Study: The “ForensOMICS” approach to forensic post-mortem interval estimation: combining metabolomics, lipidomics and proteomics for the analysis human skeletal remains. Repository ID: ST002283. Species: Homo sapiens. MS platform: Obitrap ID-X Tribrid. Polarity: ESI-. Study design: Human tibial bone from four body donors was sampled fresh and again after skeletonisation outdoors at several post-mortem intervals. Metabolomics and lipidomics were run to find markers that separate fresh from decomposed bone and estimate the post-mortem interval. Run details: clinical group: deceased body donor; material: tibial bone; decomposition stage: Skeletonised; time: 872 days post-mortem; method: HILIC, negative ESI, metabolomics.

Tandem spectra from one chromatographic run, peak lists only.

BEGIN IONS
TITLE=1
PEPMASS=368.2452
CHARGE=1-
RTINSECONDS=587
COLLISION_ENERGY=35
324.091 999
297.319 161
296.096 284
224.076 464
199.044 215
193.778 159
183.926 171
183.050 170
124.985 164
68.956 164
68.075 139
END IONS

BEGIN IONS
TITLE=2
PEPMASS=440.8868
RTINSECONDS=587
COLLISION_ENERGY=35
341.873 39
304.912 809
215.917 31
174.955 999
146.960 316
END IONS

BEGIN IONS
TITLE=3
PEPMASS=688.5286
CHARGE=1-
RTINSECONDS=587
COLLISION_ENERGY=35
688.528 999
642.383 59
552.334 113
462.282 43
334.195 17
320.185 191
302.174 80
END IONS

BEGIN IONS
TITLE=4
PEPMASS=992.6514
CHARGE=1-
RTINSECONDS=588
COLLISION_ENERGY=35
970.724 575
641.679 410
484.436 458
478.776 439
403.709 417
172.205 386
134.067 311
129.095 290
117.021 280
112.985 999
106.889 288
END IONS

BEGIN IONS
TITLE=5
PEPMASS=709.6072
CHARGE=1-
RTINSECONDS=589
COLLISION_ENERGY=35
657.706 701
626.095 703
582.684 737
559.584 780
545.389 653
482.988 665
441.435 757
420.490 666
302.263 655
229.928 748
189.802 671
112.986 999
107.008 813
105.076 647
END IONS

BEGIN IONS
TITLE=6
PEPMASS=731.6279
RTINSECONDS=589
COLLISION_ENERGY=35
685.439 999
646.617 310
601.269 92
595.387 570
594.387 96
553.341 580
552.337 168
514.627 100
463.290 649
462.289 363
317.376 97
109.001 92
99.922 102
84.009 321
END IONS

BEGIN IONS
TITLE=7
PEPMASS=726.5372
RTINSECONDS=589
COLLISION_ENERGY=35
480.774 419
320.874 388
279.234 370
264.732 375
239.948 415
207.081 416
170.213 369
140.082 367
112.986 999
87.011 435
END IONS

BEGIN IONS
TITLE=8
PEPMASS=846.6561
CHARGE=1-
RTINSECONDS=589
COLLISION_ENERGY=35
846.656 999
810.677 90
718.149 63
713.693 57
563.988 54
563.538 53
322.709 52
248.140 45
192.047 41
186.797 45
140.102 38
END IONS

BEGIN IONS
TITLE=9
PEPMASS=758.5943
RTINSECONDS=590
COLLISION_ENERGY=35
712.457 117
304.912 78
298.698 65
247.872 64
214.927 82
144.030 47
142.133 57
110.975 999
END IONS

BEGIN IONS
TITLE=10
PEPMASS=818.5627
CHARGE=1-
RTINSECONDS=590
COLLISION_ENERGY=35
471.080 320
143.186 237
114.847 218
102.956 999
90.052 148
END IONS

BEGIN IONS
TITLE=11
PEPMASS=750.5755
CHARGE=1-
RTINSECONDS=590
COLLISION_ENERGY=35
636.188 187
632.610 200
347.105 190
281.332 190
207.161 161
134.833 145
113.876 105
102.956 999
102.086 95
101.972 120
96.102 124
89.944 85
END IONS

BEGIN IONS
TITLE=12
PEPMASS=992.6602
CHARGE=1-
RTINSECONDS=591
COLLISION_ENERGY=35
984.585 824
866.596 774
852.885 736
732.160 743
621.186 786
607.862 612
379.959 665
326.267 639
312.741 634
194.143 515
156.830 588
156.027 507
150.974 530
112.985 999
END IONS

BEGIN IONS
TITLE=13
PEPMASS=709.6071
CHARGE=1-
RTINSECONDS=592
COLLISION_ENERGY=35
684.753 893
589.018 834
460.119 999
374.948 963
354.289 860
344.979 803
163.187 734
132.891 786
END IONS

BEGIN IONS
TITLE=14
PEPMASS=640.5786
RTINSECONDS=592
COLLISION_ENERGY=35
263.102 790
174.955 999
142.178 860
134.007 701
END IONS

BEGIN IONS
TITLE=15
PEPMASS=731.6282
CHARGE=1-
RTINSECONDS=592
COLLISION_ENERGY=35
685.646 186
685.438 999
653.644 84
646.617 613
595.387 500
553.341 785
552.339 190
463.289 474
462.289 313
390.376 217
375.240 100
223.111 106
184.822 88
84.009 556
END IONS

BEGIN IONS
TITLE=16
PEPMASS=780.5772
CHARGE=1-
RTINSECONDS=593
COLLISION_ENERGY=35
641.816 49
557.134 49
353.389 50
343.218 44
322.095 38
304.912 99
174.956 57
158.975 999
130.983 70
124.882 38
115.920 516
107.067 31
101.028 24
100.933 704
END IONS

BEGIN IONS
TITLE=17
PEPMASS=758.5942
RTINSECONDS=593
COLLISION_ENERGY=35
601.051 89
576.614 71
418.897 76
381.164 79
322.121 70
313.798 81
295.155 68
277.832 64
237.741 83
210.040 61
172.128 64
157.814 60
149.832 62
110.975 999
END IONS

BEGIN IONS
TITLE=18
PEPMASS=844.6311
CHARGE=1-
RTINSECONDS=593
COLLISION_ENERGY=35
757.151 823
648.435 985
521.095 896
498.208 957
348.925 999
320.842 780
282.340 806
254.929 849
219.148 823
207.220 680
131.948 583
124.872 694
104.850 423
100.117 438
END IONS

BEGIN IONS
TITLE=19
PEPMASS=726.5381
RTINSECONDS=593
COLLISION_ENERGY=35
547.608 714
292.252 627
258.776 631
112.986 824
105.019 613
104.954 999
END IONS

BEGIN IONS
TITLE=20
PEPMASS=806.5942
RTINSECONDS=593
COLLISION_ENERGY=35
760.617 665
742.605 26
628.521 999
627.518 247
610.509 33
158.974 239
130.982 21
115.920 142
100.933 165
END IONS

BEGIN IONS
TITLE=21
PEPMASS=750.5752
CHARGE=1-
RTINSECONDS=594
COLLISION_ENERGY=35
579.639 321
498.908 303
426.296 319
400.217 293
285.963 304
248.836 260
232.103 257
108.919 159
102.956 999
END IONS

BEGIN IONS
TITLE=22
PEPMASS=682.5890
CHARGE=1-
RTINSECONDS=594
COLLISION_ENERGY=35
682.588 999
615.176 72
497.449 67
288.809 57
226.285 74
192.784 68
170.813 68
118.019 55
102.046 54
END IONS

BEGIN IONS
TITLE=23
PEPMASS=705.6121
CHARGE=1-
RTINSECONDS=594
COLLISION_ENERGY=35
620.601 849
364.358 325
194.935 191
173.877 174
159.856 176
120.013 257
84.009 999
82.954 253
END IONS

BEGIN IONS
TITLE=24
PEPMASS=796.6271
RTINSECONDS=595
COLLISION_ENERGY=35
739.664 49
708.126 59
383.838 56
310.016 50
263.029 50
174.955 999
170.046 40
159.965 42
154.973 37
146.960 477
118.966 52
112.985 117
109.982 33
96.000 29
END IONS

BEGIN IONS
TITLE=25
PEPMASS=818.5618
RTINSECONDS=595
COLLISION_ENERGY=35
456.018 456
369.101 476
224.208 402
205.179 403
197.011 999
195.198 407
179.997 402
178.041 428
172.183 341
170.928 387
122.116 310
102.956 748
END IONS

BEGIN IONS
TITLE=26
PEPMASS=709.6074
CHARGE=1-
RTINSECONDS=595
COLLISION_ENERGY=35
403.922 99
358.514 105
316.462 93
273.580 96
175.683 99
173.413 211
173.404 999
END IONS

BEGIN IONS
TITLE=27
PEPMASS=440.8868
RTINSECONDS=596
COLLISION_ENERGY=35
379.202 34
304.913 991
261.272 37
229.883 35
228.986 28
174.955 999
146.960 364
98.997 31
72.964 33
END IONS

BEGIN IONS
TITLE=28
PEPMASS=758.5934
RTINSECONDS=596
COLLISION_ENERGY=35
712.455 194
644.851 131
261.321 108
216.748 141
174.955 139
162.197 107
153.028 88
140.906 86
110.975 999
95.951 78
88.881 71
END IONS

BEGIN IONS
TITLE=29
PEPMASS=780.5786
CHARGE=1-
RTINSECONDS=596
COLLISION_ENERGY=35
751.589 41
304.912 59
273.753 37
227.164 35
195.916 32
194.117 37
174.955 51
158.975 999
130.983 70
116.928 27
115.920 500
100.933 863
99.925 35
END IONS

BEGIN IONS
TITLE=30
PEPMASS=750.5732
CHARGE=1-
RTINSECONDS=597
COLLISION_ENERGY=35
490.743 437
333.789 374
136.823 310
106.979 243
102.956 999
101.943 249
END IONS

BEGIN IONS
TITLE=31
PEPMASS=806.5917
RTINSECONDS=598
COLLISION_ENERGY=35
760.618 507
742.610 28
628.521 999
628.459 21
627.519 245
610.509 34
158.975 157
115.920 77
100.933 125
END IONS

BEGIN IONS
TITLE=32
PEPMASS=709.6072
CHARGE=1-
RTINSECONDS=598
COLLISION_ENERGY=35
689.965 927
268.712 794
166.167 846
107.052 999
106.923 979
END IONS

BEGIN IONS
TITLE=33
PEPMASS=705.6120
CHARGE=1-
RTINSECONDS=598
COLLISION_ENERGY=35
691.033 677
496.516 676
405.905 663
280.932 596
193.197 538
184.956 587
179.180 516
171.010 539
164.207 604
103.886 558
84.009 999
END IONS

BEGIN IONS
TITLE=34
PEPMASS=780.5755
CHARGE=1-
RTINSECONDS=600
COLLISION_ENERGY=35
509.058 414
450.085 372
414.119 311
273.242 354
174.955 869
158.974 999
146.123 268
131.096 275
115.920 553
107.036 257
101.917 182
100.974 191
100.933 956
END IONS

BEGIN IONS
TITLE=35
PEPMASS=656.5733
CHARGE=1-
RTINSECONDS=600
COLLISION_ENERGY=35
656.573 999
503.753 227
495.281 232
435.238 224
373.664 250
239.870 225
214.254 203
213.185 257
END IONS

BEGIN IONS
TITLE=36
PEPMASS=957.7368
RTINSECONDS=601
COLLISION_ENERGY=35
911.648 999
821.579 331
779.541 257
290.878 175
106.945 134
END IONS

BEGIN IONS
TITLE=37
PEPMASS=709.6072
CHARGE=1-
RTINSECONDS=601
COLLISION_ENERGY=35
668.519 692
638.356 582
470.458 673
312.831 539
253.118 611
210.880 705
207.940 529
174.955 545
148.905 531
112.985 999
101.954 532
END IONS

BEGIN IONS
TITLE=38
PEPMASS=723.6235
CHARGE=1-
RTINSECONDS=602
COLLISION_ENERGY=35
671.750 838
513.938 860
509.005 822
436.264 923
369.918 999
333.849 763
318.366 827
103.069 805
85.045 923
END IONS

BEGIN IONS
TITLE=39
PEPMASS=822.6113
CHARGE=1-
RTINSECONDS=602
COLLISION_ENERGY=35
336.929 734
262.097 627
247.144 561
232.192 635
197.966 572
175.811 550
174.955 999
173.884 534
160.923 519
146.960 686
116.043 518
106.083 443
102.957 352
END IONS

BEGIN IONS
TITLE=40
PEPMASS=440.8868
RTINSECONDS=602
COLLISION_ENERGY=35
372.080 30
364.204 32
315.394 34
304.913 890
269.922 32
264.023 30
243.859 37
232.035 32
203.180 30
174.955 999
146.960 382
144.934 29
107.103 37
104.086 31
END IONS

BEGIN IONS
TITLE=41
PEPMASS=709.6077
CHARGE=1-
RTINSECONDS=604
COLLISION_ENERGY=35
665.632 999
636.796 640
546.306 673
497.945 656
267.042 727
250.162 645
82.991 629
END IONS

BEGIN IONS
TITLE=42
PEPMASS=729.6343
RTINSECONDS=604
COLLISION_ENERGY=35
716.054 93
424.688 80
173.404 999
136.188 71
96.798 73
82.110 69
END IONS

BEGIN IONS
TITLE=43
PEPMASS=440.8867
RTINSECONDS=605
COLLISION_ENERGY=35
304.913 781
274.211 36
174.955 999
146.961 321
107.023 39
104.081 32
101.899 27
END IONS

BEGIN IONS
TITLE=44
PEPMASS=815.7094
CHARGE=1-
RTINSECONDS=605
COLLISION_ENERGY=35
815.710 999
438.676 228
321.262 157
281.247 818
279.233 257
253.216 751
214.219 189
204.082 162
165.098 138
153.009 118
134.132 114
107.039 108
105.057 108
END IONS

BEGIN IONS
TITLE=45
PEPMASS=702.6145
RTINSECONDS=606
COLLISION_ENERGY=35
702.622 999
618.992 512
164.928 399
150.013 449
146.062 464
123.036 452
108.940 398
101.106 397
END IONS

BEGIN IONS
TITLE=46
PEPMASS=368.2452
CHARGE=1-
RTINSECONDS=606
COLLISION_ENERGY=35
324.092 999
296.097 539
293.730 269
224.076 591
183.050 266
87.070 221
69.952 244
END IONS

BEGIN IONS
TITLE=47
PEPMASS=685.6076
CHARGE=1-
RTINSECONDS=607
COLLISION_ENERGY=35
639.416 993
539.812 300
507.318 999
506.322 507
506.041 319
505.320 283
372.650 285
248.161 248
206.182 274
178.115 229
END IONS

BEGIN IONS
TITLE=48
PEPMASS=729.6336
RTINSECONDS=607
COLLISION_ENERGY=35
494.662 776
350.298 892
264.057 963
228.846 698
192.227 653
128.868 999
104.107 666
96.922 773
END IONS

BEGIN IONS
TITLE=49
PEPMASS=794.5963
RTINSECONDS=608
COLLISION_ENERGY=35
678.162 969
417.671 999
328.961 874
213.074 903
158.974 970
131.034 679
100.933 515
88.075 402
END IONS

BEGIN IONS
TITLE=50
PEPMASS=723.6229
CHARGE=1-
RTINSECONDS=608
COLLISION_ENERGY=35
684.981 781
591.679 866
571.533 999
283.197 754
215.059 676
124.058 753
103.863 760
90.029 761
83.904 781
END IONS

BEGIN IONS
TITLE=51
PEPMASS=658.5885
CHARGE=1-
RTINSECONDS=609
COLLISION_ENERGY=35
658.592 83
612.392 635
480.295 999
462.285 116
375.765 28
375.237 115
265.850 25
235.784 28
231.212 27
134.159 32
115.856 25
91.007 23
END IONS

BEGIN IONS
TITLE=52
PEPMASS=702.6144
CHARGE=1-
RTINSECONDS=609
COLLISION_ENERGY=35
702.619 999
592.225 130
437.203 137
413.084 121
324.734 119
309.892 134
304.913 189
289.951 122
261.996 129
174.956 249
162.138 120
END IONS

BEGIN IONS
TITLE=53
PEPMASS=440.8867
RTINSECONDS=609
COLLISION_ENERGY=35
304.913 803
210.047 29
174.955 999
146.961 321
117.869 27
107.038 38
END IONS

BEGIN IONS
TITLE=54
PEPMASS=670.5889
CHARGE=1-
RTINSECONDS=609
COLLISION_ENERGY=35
670.589 999
662.728 66
624.618 198
616.007 68
606.344 84
585.792 67
403.358 71
382.151 79
346.879 67
157.995 59
127.963 55
END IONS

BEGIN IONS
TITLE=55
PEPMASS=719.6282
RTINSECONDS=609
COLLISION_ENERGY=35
673.566 999
655.554 209
634.619 335
627.523 966
394.998 172
277.854 202
276.258 179
144.987 160
84.009 285
END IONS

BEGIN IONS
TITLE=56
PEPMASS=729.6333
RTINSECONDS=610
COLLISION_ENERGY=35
560.437 953
409.670 935
307.142 942
182.062 959
127.143 999
END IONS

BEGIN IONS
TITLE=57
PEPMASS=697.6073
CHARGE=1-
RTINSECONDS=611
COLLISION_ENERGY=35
529.744 706
469.568 703
162.135 799
120.009 733
106.978 999
105.847 706
83.095 694
END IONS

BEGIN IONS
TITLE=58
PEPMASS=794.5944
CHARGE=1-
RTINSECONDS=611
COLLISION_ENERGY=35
684.635 40
653.497 48
596.267 41
555.546 39
418.407 45
301.996 37
158.975 999
152.069 32
130.983 33
129.939 34
115.920 395
110.138 24
100.933 740
96.952 27
END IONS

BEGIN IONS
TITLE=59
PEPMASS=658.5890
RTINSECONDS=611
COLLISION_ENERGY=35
612.392 619
607.249 33
480.295 999
462.285 145
415.419 32
375.237 184
302.840 32
241.260 31
176.034 27
107.952 26
END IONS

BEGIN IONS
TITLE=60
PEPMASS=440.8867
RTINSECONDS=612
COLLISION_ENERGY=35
430.316 36
372.756 35
362.971 38
304.912 885
280.903 35
266.755 36
176.108 37
174.955 999
146.960 318
108.143 31
101.048 37
END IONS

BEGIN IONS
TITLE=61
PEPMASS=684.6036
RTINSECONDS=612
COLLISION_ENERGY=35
684.599 142
653.470 134
638.417 837
530.248 126
506.320 999
505.319 316
353.875 114
342.911 111
232.184 106
184.034 104
124.952 115
112.985 155
86.007 111
END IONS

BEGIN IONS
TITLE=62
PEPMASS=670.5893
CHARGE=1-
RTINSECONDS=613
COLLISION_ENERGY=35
670.589 999
638.668 78
624.620 75
617.728 60
534.137 53
492.022 61
467.063 56
223.263 54
180.892 48
125.833 54
END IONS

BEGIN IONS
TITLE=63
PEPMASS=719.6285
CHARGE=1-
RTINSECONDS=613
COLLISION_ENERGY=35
673.565 999
673.362 276
655.551 211
634.616 527
627.523 787
484.465 153
452.706 147
378.373 188
163.917 142
115.867 155
107.041 209
107.037 192
84.009 539
82.954 155
END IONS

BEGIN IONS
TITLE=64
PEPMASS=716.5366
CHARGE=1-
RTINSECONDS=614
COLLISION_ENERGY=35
428.452 798
346.972 905
192.206 746
101.136 788
93.059 999
END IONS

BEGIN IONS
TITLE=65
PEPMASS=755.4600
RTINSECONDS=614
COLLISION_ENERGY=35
715.206 102
709.612 529
709.454 802
692.856 94
668.175 105
624.445 103
619.405 397
601.184 105
577.357 999
450.913 104
442.179 95
279.232 128
275.702 94
258.238 101
END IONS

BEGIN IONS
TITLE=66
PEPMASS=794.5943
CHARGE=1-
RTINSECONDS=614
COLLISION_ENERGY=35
558.705 169
523.245 169
412.966 155
382.888 154
237.891 146
182.788 123
160.953 126
158.975 999
151.077 137
132.878 101
122.863 104
115.920 758
100.933 797
99.079 83
END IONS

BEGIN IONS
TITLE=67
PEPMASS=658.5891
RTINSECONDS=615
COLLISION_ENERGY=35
612.392 624
480.296 999
462.285 157
375.238 185
232.985 28
147.023 41
END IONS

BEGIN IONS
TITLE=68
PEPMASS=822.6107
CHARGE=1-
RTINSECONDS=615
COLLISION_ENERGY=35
810.191 999
250.067 966
204.968 831
203.169 815
198.008 770
196.149 799
185.975 684
147.007 878
139.974 703
139.899 794
120.950 573
109.891 473
87.999 414
END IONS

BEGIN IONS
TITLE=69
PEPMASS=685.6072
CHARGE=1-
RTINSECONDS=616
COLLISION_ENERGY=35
639.414 551
614.825 328
507.319 999
321.910 416
274.134 341
205.155 329
180.199 350
117.047 313
107.039 585
101.889 330
END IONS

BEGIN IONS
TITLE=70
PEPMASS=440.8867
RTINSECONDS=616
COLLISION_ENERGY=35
316.034 33
304.913 900
276.918 42
273.237 40
242.788 36
174.955 999
146.960 367
113.909 32
101.933 33
END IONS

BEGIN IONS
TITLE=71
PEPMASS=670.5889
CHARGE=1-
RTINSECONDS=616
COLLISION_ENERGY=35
670.587 999
624.619 783
217.839 367
188.814 360
183.153 377
159.032 322
157.030 313
140.141 312
135.062 349
111.051 343
99.046 319
96.022 323
95.858 364
END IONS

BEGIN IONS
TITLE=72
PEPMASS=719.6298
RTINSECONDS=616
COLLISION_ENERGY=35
673.566 990
673.357 234
655.554 353
627.524 999
287.357 159
286.683 150
149.980 151
END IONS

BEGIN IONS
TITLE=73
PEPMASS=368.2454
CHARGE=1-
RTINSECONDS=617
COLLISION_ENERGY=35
324.092 999
300.724 255
296.097 741
224.076 399
104.143 265
64.063 285
END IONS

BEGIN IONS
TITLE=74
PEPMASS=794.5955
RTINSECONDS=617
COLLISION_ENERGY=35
679.832 916
655.549 919
652.324 999
367.884 876
304.916 905
236.815 768
227.995 832
170.829 668
155.005 680
132.958 613
89.126 500
END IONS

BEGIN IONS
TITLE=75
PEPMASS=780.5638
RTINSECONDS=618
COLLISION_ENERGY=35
634.910 731
633.358 884
450.714 877
422.958 771
304.912 999
200.857 707
174.955 854
158.094 702
129.064 503
116.837 449
END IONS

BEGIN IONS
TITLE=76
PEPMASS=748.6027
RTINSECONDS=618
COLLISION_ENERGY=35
439.234 977
416.924 955
406.221 999
295.111 861
124.849 687
113.911 605
112.985 897
94.995 465
END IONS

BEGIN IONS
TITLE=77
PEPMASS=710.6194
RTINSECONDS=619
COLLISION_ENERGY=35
388.896 88
309.436 82
217.058 86
173.412 323
173.403 999
161.403 74
142.594 85
111.154 73
98.494 99
91.457 79
END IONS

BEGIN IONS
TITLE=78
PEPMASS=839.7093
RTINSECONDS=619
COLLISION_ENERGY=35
839.707 199
703.565 169
568.662 144
431.079 122
430.244 126
364.401 125
336.265 132
295.288 151
293.211 271
281.247 999
228.191 120
139.158 97
118.923 93
101.063 76
END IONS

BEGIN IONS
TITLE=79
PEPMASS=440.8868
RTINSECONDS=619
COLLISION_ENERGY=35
433.043 34
371.965 32
304.913 999
174.955 899
146.960 364
92.087 32
END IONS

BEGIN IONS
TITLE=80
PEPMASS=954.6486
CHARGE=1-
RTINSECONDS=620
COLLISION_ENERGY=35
943.361 65
909.646 999
819.581 109
777.541 344
432.755 62
227.834 52
120.931 33
103.904 30
END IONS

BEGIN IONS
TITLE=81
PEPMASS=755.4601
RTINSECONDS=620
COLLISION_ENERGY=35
709.454 999
619.405 412
577.358 841
531.965 91
425.322 84
343.778 84
262.870 81
228.104 75
203.089 83
197.242 78
110.849 58
99.120 53
93.902 46
END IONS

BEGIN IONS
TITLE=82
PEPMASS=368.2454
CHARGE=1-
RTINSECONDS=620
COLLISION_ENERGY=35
362.346 223
336.151 237
324.092 999
310.187 220
296.097 579
292.336 251
224.077 572
185.188 243
134.127 204
113.890 245
107.046 276
85.083 194
74.079 213
END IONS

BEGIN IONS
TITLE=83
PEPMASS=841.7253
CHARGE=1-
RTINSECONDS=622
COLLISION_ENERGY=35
841.724 556
795.561 999
777.545 572
776.238 112
705.494 339
563.502 172
559.470 199
382.261 99
378.799 108
299.258 143
281.247 890
279.233 116
236.801 88
191.224 83
END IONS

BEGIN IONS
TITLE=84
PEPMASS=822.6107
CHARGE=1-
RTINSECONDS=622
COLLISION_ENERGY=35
466.544 999
282.067 984
227.071 948
224.257 881
179.962 823
156.133 872
130.920 857
END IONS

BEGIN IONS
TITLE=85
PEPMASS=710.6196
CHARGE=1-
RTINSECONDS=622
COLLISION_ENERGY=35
710.624 999
664.636 725
600.909 732
501.005 637
257.749 776
107.066 715
END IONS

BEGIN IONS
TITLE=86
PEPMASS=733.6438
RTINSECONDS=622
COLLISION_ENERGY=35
687.575 860
687.432 126
627.519 999
502.013 111
493.908 112
357.046 94
215.823 107
184.056 93
121.000 60
106.995 84
END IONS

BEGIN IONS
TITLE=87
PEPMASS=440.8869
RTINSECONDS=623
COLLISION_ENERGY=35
351.806 32
304.913 868
248.922 34
191.946 31
174.955 999
170.216 30
146.960 242
101.859 27
END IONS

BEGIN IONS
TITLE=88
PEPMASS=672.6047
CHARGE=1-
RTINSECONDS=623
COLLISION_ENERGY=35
566.120 999
503.783 939
493.917 967
167.093 967
155.035 871
135.002 905
111.032 986
END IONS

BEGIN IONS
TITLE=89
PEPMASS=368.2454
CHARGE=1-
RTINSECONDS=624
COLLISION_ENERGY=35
324.092 999
296.097 521
290.288 194
264.035 255
240.929 215
224.076 680
199.045 267
193.900 183
64.938 179
END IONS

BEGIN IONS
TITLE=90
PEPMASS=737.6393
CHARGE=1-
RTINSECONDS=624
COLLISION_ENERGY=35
706.752 774
691.543 999
564.116 661
274.872 750
255.234 816
169.992 692
162.022 524
162.003 510
122.107 495
116.892 452
116.015 441
100.947 355
100.883 369
83.091 302
END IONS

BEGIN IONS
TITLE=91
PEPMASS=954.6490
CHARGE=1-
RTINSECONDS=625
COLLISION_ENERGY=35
909.647 999
819.582 223
777.544 459
674.534 53
506.551 63
359.001 58
338.783 60
221.051 58
195.071 61
169.919 55
136.860 38
131.060 46
124.850 40
113.925 37
END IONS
